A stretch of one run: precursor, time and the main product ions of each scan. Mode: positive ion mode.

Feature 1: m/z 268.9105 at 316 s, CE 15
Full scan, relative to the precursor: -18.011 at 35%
115.054[60]
123.081[81]
130.054[70]
130.978[42]
132.905[46]
148.924[54]
150.914[43]
150.919[70]
151.972[49]
156.893[70]
159.012[60]
169.874[47]
180.060[51]
183.093[47]
184.944[67]
184.992[61]
199.111[67]
204.979[56]
227.011[54]
237.063[100]
253.141[47]
256.074[51]

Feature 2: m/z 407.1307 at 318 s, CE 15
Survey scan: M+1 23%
134.063[41]
189.866[36]
199.968[28]
203.107[37]
214.090[32]
233.054[57]
233.115[100]
233.120[62]
234.117[54]
238.895[38]
264.800[38]
272.854[32]
283.031[27]
287.013[31]
292.008[37]
293.821[30]
308.874[35]
320.976[40]
348.119[27]
349.769[41]
372.382[34]
398.205[27]

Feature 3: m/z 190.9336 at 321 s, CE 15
107.049[100]
108.144[16]
117.071[33]
121.062[20]
128.056[16]
129.072[20]
132.903[57]
132.908[15]
134.912[35]
135.046[53]
145.104[20]
161.062[18]
163.115[23]
167.088[17]
176.084[34]
177.928[18]
178.078[21]

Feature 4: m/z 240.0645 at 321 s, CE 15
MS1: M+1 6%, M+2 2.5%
110.036[51]
113.027[62]
117.933[40]
118.065[34]
127.957[40]
128.063[36]
138.890[40]
141.069[89]
146.075[55]
151.075[57]
151.923[100]
153.021[79]
153.031[53]
156.089[55]
171.031[38]
190.933[42]
193.117[43]
198.062[42]
198.074[37]
223.084[32]
225.156[66]
228.115[36]

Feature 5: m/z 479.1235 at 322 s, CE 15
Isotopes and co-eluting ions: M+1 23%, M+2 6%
146.987[4]
153.024[46]
165.022[18]
171.034[5]
183.032[6]
207.036[4]
242.011[4]
249.128[5]
265.076[5]
285.084[6]
301.076[4]
303.090[100]
304.095[24]
321.100[6]
325.121[5]
342.859[5]
345.106[7]
414.923[5]
431.385[4]
449.215[4]
474.292[5]
479.125[39]

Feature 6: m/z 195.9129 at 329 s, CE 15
105.003[30]
106.957[32]
108.997[91]
110.072[68]
114.975[45]
116.062[100]
116.925[28]
120.999[53]
128.061[38]
136.935[28]
141.068[47]
154.955[40]
157.063[40]
158.095[28]
165.071[43]
171.025[66]
182.114[85]

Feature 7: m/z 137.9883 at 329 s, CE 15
115.057[100]
118.071[87]
119.498[100]

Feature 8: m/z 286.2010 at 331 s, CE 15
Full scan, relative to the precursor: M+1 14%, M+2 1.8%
104.044[20]
138.052[24]
143.060[26]
143.071[21]
144.102[22]
144.108[24]
183.048[41]
184.175[21]
189.849[20]
198.099[27]
201.892[27]
209.875[100]
212.867[19]
212.943[20]
215.036[26]
216.776[19]
219.153[36]
227.123[32]
227.146[20]
241.053[38]
243.784[20]
286.198[77]

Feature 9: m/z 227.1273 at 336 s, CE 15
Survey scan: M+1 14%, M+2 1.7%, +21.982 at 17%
106.091[67]
109.066[21]
112.037[21]
115.050[38]
124.010[36]
126.972[32]
130.990[46]
132.905[100]
141.054[38]
142.110[24]
149.064[33]
151.913[26]
158.203[32]
167.917[42]
168.081[26]
171.951[44]
195.080[39]
205.083[33]
209.881[26]
212.845[33]
214.062[36]
223.115[38]

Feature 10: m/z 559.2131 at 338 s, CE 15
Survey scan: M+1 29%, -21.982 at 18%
106.076[57]
191.037[100]
220.091[59]
231.032[55]
246.110[55]
262.106[60]
275.965[69]
289.092[64]
313.216[79]
330.220[60]
367.719[64]
383.181[81]
384.147[57]
385.127[66]
387.206[60]
397.201[59]
407.998[95]
408.102[55]
492.269[55]
509.246[66]
516.770[76]
554.238[55]

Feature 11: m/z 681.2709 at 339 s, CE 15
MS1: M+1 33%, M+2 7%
119.011[3]
177.075[1]
185.041[2]
187.077[1]
199.020[2]
203.053[6]
273.055[1]
319.060[1]
343.186[2]
343.197[2]
361.073[100]
362.076[18]
363.079[4]
405.038[1]
681.270[42]

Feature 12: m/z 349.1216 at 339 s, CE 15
110.976[33]
137.058[30]
141.068[30]
141.073[31]
145.066[33]
155.106[58]
158.099[36]
163.071[32]
168.064[49]
173.131[33]
181.100[30]
183.118[30]
184.962[30]
190.028[30]
202.127[54]
204.833[90]
206.087[57]
209.878[33]
223.152[67]
229.198[47]
261.034[100]
328.658[43]

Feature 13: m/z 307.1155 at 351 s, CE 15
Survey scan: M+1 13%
117.073[9]
145.841[23]
149.098[11]
151.040[13]
156.096[15]
180.084[11]
192.870[12]
206.129[10]
209.873[100]
210.875[17]
213.165[8]
221.055[8]
227.882[21]
235.115[13]
237.091[10]
242.158[9]
247.150[10]
250.900[63]
251.900[9]
281.287[8]
299.151[9]
307.118[21]

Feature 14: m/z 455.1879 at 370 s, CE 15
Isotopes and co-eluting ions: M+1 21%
126.951[15]
135.077[12]
137.058[13]
137.096[11]
157.098[12]
175.146[13]
186.092[18]
220.147[14]
241.096[14]
258.131[12]
279.156[100]
280.097[20]
280.161[12]
281.111[14]
281.158[30]
281.172[41]
283.091[16]
287.146[11]
311.144[12]
313.148[13]
368.210[11]
396.172[12]

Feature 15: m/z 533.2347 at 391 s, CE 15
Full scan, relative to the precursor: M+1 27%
185.097[29]
224.109[23]
275.097[21]
279.106[35]
330.130[36]
341.171[24]
342.173[37]
357.165[34]
357.200[53]
357.210[25]
358.206[24]
359.122[34]
359.217[100]
359.253[26]
360.190[19]
360.220[22]
361.202[22]
361.229[21]
361.240[21]
363.149[24]
370.172[19]
375.145[20]

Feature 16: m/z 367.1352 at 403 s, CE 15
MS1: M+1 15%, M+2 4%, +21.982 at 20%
109.074[72]
114.986[81]
119.088[81]
120.089[61]
123.079[68]
129.070[98]
134.893[65]
140.006[61]
141.068[91]
145.101[82]
155.085[77]
175.109[70]
188.030[63]
188.962[68]
195.119[95]
201.060[93]
217.026[88]
284.002[67]
322.220[77]
324.267[74]
346.132[100]
367.133[100]

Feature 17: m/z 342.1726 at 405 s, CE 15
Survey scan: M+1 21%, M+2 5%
129.000[7]
130.062[8]
142.825[5]
155.086[8]
159.121[5]
181.068[100]
182.074[7]
194.024[5]
199.078[68]
200.082[9]
201.075[8]
201.085[7]
201.226[6]
216.101[5]
248.992[5]
271.316[5]
283.097[15]
283.104[8]
284.102[6]
285.098[5]
318.801[5]
342.173[16]

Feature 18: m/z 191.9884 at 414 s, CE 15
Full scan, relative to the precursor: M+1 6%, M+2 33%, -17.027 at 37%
103.018[11]
111.000[100]
111.151[10]
112.004[32]
113.966[12]
114.024[19]
118.066[22]
128.059[29]
130.077[16]
136.112[12]
139.984[12]
156.147[12]
165.071[11]
167.990[18]
172.912[10]
179.089[26]

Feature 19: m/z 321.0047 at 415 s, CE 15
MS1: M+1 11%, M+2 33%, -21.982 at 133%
105.070[61]
126.950[78]
129.072[54]
157.100[63]
160.993[54]
162.064[68]
173.134[55]
181.103[59]
191.102[51]
203.082[76]
223.043[59]
224.057[51]
232.121[61]
239.112[71]
242.023[71]
248.082[61]
265.041[63]
267.166[56]
276.192[66]
283.134[68]
286.154[100]
293.083[100]

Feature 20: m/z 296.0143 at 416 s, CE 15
105.070[49]
111.064[49]
115.055[84]
117.002[56]
121.063[47]
126.967[41]
128.066[44]
133.101[91]
133.913[46]
135.080[61]
159.118[43]
173.098[77]
185.133[56]
192.097[59]
203.078[41]
223.106[71]
226.131[47]
253.099[54]
253.194[73]
254.114[100]
254.137[43]
275.130[59]

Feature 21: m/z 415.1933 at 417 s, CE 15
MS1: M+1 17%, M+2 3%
115.058[2]
117.070[3]
119.086[2]
145.101[3]
159.116[3]
162.796[2]
163.000[2]
185.132[2]
188.082[2]
199.149[3]
201.164[2]
215.180[2]
239.103[2]
239.162[100]
240.162[13]
240.170[11]
303.862[2]
319.777[3]
321.254[3]
339.280[2]
415.191[12]
415.198[11]

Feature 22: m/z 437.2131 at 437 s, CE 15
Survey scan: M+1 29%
144.092[35]
152.072[31]
166.054[26]
173.859[36]
189.164[31]
198.770[35]
215.013[25]
254.080[26]
255.108[25]
261.184[100]
265.173[28]
265.782[26]
314.078[25]
323.289[29]
332.698[53]
336.129[28]
338.138[35]
340.861[41]
349.180[28]
393.957[37]
425.068[27]
431.516[33]

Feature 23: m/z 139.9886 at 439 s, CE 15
115.054[100]
128.065[31]
136.958[21]

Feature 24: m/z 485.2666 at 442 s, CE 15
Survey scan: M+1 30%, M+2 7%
103.040[14]
109.956[9]
122.071[3]
144.158[4]
146.104[4]
162.113[100]
163.115[8]
284.692[4]
333.753[3]
335.232[3]
347.068[3]
391.897[3]
396.892[5]
421.734[3]
426.189[12]
426.200[5]
434.795[3]
452.176[4]
453.783[6]
462.378[3]
469.988[4]
476.687[3]

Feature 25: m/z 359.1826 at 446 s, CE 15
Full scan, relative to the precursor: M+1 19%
105.071[28]
133.101[26]
135.116[34]
147.117[25]
162.134[23]
168.093[30]
175.112[23]
188.117[24]
200.106[25]
211.151[27]
220.878[36]
222.139[35]
226.995[27]
242.092[30]
244.213[32]
245.083[21]
249.181[42]
254.879[20]
255.210[31]
270.229[24]
341.170[50]
359.180[100]

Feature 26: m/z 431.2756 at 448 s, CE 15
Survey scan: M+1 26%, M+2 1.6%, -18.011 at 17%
140.040[24]
141.019[34]
175.112[26]
180.893[55]
186.031[24]
194.058[42]
199.021[50]
217.158[24]
222.907[53]
227.177[66]
230.061[85]
230.112[47]
231.141[26]
243.210[29]
267.924[42]
295.089[100]
306.099[42]
315.154[82]
321.264[24]
342.215[42]
389.207[39]
431.281[29]

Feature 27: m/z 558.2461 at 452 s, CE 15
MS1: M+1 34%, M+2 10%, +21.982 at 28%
142.940[30]
164.931[7]
191.807[100]
191.827[7]
208.175[8]
212.108[9]
270.912[7]
288.053[27]
381.262[6]
382.467[7]
383.216[10]
387.300[7]
437.739[20]
438.295[85]
439.298[14]
439.305[32]
446.730[8]
459.267[7]
461.278[11]
505.474[17]
517.216[12]
558.248[28]

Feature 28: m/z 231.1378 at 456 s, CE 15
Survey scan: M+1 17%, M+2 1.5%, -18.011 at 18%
101.041[16]
107.076[47]
120.079[17]
131.086[16]
132.905[22]
149.083[16]
161.061[15]
161.097[17]
188.118[27]
213.855[100]

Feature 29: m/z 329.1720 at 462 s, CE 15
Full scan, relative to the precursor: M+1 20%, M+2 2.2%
109.030[53]
109.066[66]
139.084[56]
149.026[42]
151.088[82]
155.887[47]
163.116[67]
187.167[42]
197.131[67]
210.267[78]
211.135[53]
211.868[53]
224.029[49]
229.091[76]
238.161[73]
264.877[49]
268.267[51]
269.263[100]
287.108[44]
298.148[71]
308.997[78]
310.940[69]

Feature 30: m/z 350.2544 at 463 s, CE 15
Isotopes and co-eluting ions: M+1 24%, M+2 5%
112.060[19]
115.094[100]
119.085[20]
133.108[10]
144.094[10]
163.075[10]
166.067[12]
171.121[28]
173.024[10]
188.144[11]
192.140[19]
193.089[20]
194.087[11]
203.135[21]
228.234[20]
230.145[30]
248.103[14]
257.148[13]
282.160[18]
296.102[14]
299.160[10]
335.278[10]

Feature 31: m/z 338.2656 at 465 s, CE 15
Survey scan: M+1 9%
120.995[42]
183.043[39]
184.043[45]
186.219[41]
192.208[42]
218.971[47]
227.955[37]
234.989[41]
235.177[67]
236.936[62]
240.942[46]
252.012[36]
267.831[42]
281.887[38]
284.970[49]
287.046[37]
298.734[51]
309.739[37]
312.825[64]
318.160[74]
334.711[39]
338.269[100]

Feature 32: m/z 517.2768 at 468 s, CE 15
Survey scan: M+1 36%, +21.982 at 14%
164.922[44]
195.099[100]
300.890[65]
312.301[35]
319.898[35]
327.240[72]
331.051[40]
341.209[42]
342.247[72]
343.178[65]
343.186[51]
343.227[35]
343.259[60]
370.916[47]
402.095[47]
419.239[58]
420.836[81]
501.124[51]

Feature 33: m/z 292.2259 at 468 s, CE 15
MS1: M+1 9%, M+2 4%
123.114[29]
135.117[90]
140.966[100]
187.009[63]
191.086[39]
194.832[29]
224.015[39]
237.081[57]
240.099[47]
260.181[98]

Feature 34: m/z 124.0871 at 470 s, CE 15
124.088[100]

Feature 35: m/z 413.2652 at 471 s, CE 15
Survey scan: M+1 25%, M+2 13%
119.087[23]
201.162[22]
215.125[33]
221.063[33]
250.830[30]
252.916[21]
252.981[16]
271.301[25]
297.243[23]
310.220[16]
331.936[16]
346.848[16]
388.390[100]
397.189[19]
413.262[14]

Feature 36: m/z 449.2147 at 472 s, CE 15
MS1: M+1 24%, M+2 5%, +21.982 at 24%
106.067[20]
113.978[45]
129.071[22]
146.012[15]
185.892[19]
244.814[21]
267.156[21]
335.183[24]
340.670[28]
347.149[23]
351.061[19]
368.789[18]
377.269[21]
387.811[28]
395.840[15]
404.871[16]
406.894[24]
409.169[34]
431.236[100]
434.239[18]

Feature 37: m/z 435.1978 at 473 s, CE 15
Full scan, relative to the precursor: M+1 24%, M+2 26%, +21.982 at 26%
100.041[58]
144.928[67]
190.076[60]
190.109[58]
195.783[49]
199.019[100]
259.168[89]
267.319[100]
273.123[61]
297.683[50]
315.112[61]
320.960[77]
334.083[50]
341.383[70]
344.046[50]
372.872[91]
381.458[62]
392.278[60]
392.758[62]
412.061[59]
424.297[74]
429.683[71]

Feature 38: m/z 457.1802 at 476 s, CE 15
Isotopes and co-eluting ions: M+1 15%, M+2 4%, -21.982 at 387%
104.995[100]
135.040[32]
170.019[27]
171.115[27]
181.097[49]
184.884[61]
186.131[27]
267.210[37]
284.118[37]
324.820[39]
330.150[34]
358.802[42]
396.065[41]
399.186[37]
401.157[69]
415.336[25]
419.212[34]

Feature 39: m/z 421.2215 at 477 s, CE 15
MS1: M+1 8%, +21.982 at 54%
118.088[100]
142.051[20]
162.941[27]
170.995[17]
224.159[50]
310.312[26]
316.805[34]
329.839[22]
330.889[24]
332.071[28]
344.215[24]
383.198[17]
405.224[19]

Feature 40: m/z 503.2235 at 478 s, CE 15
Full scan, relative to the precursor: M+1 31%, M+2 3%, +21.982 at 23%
144.965[15]
149.014[25]
176.152[16]
184.068[16]
220.938[13]
222.136[22]
241.123[12]
246.783[22]
255.238[13]
288.800[31]
307.791[15]
308.809[16]
327.190[100]
328.198[42]
381.170[27]
381.364[16]
399.103[18]
424.156[20]
434.364[16]
450.652[15]
485.981[15]
490.511[17]

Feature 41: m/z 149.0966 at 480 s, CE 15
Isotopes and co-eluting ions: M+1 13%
121.030[100]
124.089[33]
130.066[33]
138.983[30]
149.094[25]

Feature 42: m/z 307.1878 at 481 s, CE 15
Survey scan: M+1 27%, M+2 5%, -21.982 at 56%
100.107[64]
134.142[65]
137.055[40]
139.053[36]
157.953[72]
158.150[37]
169.827[100]
181.943[79]
188.105[40]
206.925[52]
209.873[60]
211.973[41]
235.876[65]
238.800[36]
250.104[44]
253.318[36]
261.294[79]
267.191[55]
273.891[43]
289.279[44]
290.907[36]
298.001[57]

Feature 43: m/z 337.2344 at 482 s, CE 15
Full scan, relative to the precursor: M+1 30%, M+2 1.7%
121.103[3]
145.097[3]
168.108[3]
175.084[3]
176.945[4]
193.157[3]
239.895[3]
240.950[3]
242.302[4]
247.811[9]
256.989[4]
267.852[9]
273.099[4]
273.147[5]
277.193[5]
282.097[7]
298.261[4]
300.162[5]
301.153[6]
324.793[3]
328.957[11]
337.237[100]

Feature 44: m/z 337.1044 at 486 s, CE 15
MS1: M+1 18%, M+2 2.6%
114.941[42]
118.996[56]
122.089[53]
129.008[47]
132.992[53]
135.085[95]
192.245[68]
194.929[66]
208.158[77]
212.917[53]
255.308[42]
259.984[44]
260.762[61]
271.114[61]
272.230[66]
275.003[44]
282.017[55]
311.011[52]
318.024[73]
321.793[52]
331.835[100]
337.104[55]

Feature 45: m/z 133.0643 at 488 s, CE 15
119.959[100]

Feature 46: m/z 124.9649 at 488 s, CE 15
123.211[100]

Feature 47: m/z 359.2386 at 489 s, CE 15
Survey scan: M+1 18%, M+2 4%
124.085[2]
145.837[2]
187.112[3]
188.131[2]
197.954[4]
218.268[2]
219.906[3]
231.952[2]
247.896[2]
257.125[2]
261.260[3]
267.212[2]
272.136[3]
278.891[2]
297.320[2]
318.247[3]
333.056[2]
343.119[2]
345.139[2]
354.209[3]
354.904[4]
359.240[100]

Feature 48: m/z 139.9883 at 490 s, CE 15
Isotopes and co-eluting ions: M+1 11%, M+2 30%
139.060[100]

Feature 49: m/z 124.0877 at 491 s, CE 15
104.014[100]

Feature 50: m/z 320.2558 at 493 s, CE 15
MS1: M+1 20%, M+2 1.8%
106.931[55]
118.957[77]
161.070[50]
167.184[48]
170.876[55]
184.145[68]
219.798[62]
221.922[52]
228.831[58]
228.842[80]
230.813[83]
232.041[47]
241.036[47]
242.269[47]
255.959[58]
267.879[95]
268.975[100]
276.793[47]
296.971[47]
300.859[72]
304.990[70]
310.757[52]

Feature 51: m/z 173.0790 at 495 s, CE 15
108.084[35]
131.973[46]
133.067[49]
141.070[22]
143.060[29]
146.096[31]
148.093[19]
159.105[100]

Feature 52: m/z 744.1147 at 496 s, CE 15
179.061[45]
295.054[68]
316.891[74]
324.950[42]
325.056[55]
338.771[61]
397.176[39]
432.839[68]
448.124[39]
481.200[84]
495.230[39]
496.220[61]
554.184[42]
563.192[97]
563.809[68]
633.879[50]
634.672[37]
645.598[63]
648.982[37]
650.033[97]
674.090[39]
703.451[100]

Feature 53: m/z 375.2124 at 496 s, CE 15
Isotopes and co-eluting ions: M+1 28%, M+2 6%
114.986[44]
122.058[53]
136.902[56]
168.895[42]
169.099[83]
211.083[42]
218.882[53]
255.237[53]
275.855[56]
282.277[58]
302.851[100]

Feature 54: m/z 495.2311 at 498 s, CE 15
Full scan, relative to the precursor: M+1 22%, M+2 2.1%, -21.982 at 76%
107.146[100]
122.949[46]
145.100[35]
156.993[40]
164.929[40]
176.784[52]
238.274[52]
261.845[32]
282.692[96]
324.138[35]
348.074[34]
348.276[52]
366.382[35]
380.754[35]
382.180[65]
399.912[34]
411.081[45]
427.118[57]
450.076[52]
455.314[60]
495.228[39]
495.236[42]

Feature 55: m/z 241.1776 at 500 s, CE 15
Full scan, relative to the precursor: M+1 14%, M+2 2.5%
167.071[100]
184.169[81]
211.077[60]

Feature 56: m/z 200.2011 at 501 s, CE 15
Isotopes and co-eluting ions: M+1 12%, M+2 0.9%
101.956[21]
107.071[33]
107.875[21]
114.925[22]
115.999[29]
127.031[32]
130.072[23]
130.121[33]
132.828[29]
149.815[45]
156.088[28]
157.092[28]
158.112[29]
165.038[40]
169.945[35]
172.823[26]
174.101[28]
178.898[36]
181.144[27]
191.804[36]
198.011[49]
200.199[100]

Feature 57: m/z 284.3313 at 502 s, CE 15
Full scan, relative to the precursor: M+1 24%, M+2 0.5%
107.069[2]
118.065[3]
172.114[1]
174.864[2]
183.080[1]
183.117[2]
185.887[2]
187.144[2]
203.054[2]
211.139[3]
215.132[2]
229.067[3]
245.107[3]
273.859[2]
284.331[100]

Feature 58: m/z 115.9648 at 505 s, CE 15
105.234[100]

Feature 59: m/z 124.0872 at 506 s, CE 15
109.028[100]

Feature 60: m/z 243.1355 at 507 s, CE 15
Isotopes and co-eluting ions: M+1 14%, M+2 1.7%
114.958[50]
131.050[50]
141.060[50]
141.070[60]
156.080[100]
158.057[93]
171.114[50]
177.100[53]
207.092[60]
209.039[63]
217.047[50]
243.134[50]

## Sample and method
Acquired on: Waters SYNAPT G2-S
